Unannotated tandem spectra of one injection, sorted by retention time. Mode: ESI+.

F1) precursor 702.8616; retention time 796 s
MZ: [226.9520, 158.9632, 430.9178, 671.4323, 339.2847, 362.9203, 535.3589, 228.9598, 227.0034, 294.9453]
intensity: [100, 70, 27, 19, 14, 14, 14, 13, 12, 12]

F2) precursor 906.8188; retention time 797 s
MZ: [226.9508, 362.9261, 158.9631, 430.9111, 837.5963, 838.5891, 324.8764, 301.1956, 458.3046, 294.9471]
intensity: [100, 42, 24, 20, 19, 10, 9, 9, 9, 9]

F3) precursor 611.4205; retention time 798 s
MZ: [611.4211, 256.2326, 609.3524, 255.2266, 609.7513, 255.0742, 603.8351, 251.0753, 345.9690, 609.2711]
intensity: [100, 8, 7, 7, 7, 6, 6, 6, 5, 5]

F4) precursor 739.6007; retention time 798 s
MZ: [381.2967, 226.9519, 382.3003, 265.9628, 103.0100, 253.1040, 158.9646, 313.1887, 192.2381, 281.9628]
intensity: [100, 32, 24, 10, 7, 6, 6, 6, 5, 5]

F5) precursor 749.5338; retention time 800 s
MZ: [749.5418, 226.9521, 158.9662, 362.9276, 228.9635, 227.9587, 679.4572, 716.4822, 742.8410, 281.9531]
intensity: [100, 18, 17, 13, 11, 10, 9, 8, 8, 8]

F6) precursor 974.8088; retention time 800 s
MZ: [226.9519, 430.9189, 158.9664, 498.9084, 362.9238, 432.9233, 566.8971, 226.8392, 496.8347, 948.7469]
intensity: [100, 35, 24, 23, 19, 12, 12, 8, 8, 8]

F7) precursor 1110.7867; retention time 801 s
MZ: [226.9524, 430.9174, 362.9255, 294.9338, 363.9221, 158.9613, 511.3800, 242.9224, 566.8832, 329.3230]
intensity: [100, 49, 35, 31, 21, 20, 18, 17, 16, 14]

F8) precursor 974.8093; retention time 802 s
MZ: [226.9515, 430.9116, 158.9644, 362.9267, 294.9352, 566.8936, 228.9545, 227.9497, 414.3022, 528.8138]
intensity: [100, 36, 31, 26, 17, 8, 7, 7, 7, 7]

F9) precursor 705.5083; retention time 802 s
MZ: [705.5079, 226.9520, 158.9638, 362.9310, 430.9051, 227.9490, 265.9600, 320.9148, 291.0726, 493.6723]
intensity: [100, 76, 70, 18, 16, 16, 10, 9, 9, 8]

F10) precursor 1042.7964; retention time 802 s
MZ: [226.9503, 430.9123, 362.9272, 158.9642, 498.9011, 227.9588, 294.9391, 139.8244, 242.9274, 566.8784]
intensity: [100, 35, 29, 24, 20, 12, 11, 11, 9, 9]

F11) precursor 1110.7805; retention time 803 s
MZ: [226.9523, 430.9117, 566.8936, 294.9431, 634.8992, 362.9306, 227.9535, 498.9149, 158.9639, 96.1120]
intensity: [100, 53, 26, 22, 19, 16, 15, 14, 13, 10]

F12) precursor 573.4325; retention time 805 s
MZ: [573.4361, 371.1755, 470.3617, 158.9648, 345.2295, 551.8104, 299.9234, 570.5039, 132.9931, 505.2460]
intensity: [100, 13, 12, 10, 9, 9, 9, 9, 8, 8]

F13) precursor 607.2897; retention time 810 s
MZ: [607.2924, 461.2352, 547.2710, 548.2740, 473.2368, 519.2319, 448.2346, 447.2137, 459.2206, 550.2694]
intensity: [100, 57, 53, 39, 22, 21, 15, 14, 14, 13]

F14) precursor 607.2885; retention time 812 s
MZ: [607.2895, 547.2712, 460.2240, 548.2700, 461.2326, 445.2072, 519.2411, 447.2168, 549.2666, 505.2276]
intensity: [100, 60, 33, 31, 28, 23, 23, 17, 16, 15]

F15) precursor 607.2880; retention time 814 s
MZ: [607.2856, 547.2631, 461.2296, 548.2661, 433.2368, 460.2339, 447.2096, 459.2190, 519.2290, 473.2331]
intensity: [100, 45, 41, 28, 25, 25, 22, 21, 19, 18]

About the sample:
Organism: Psychotria acuminata
Acquired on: impact
Study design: Leaf extracts of several Rubiaceae species (Psychotria, Palicourea, Coussarea) were profiled by LC-MS for metabolite comparison across species. Samples were run at different dilutions with several biological replicates per species.
Preparation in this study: Plant extracts analysed at 10x, 20x or 100x dilution by LC-MS/MS on a Bruker impact QTOF.
Sample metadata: dose: 100x dilution; material: plant extract
Study: Psychotria Plant Extracts
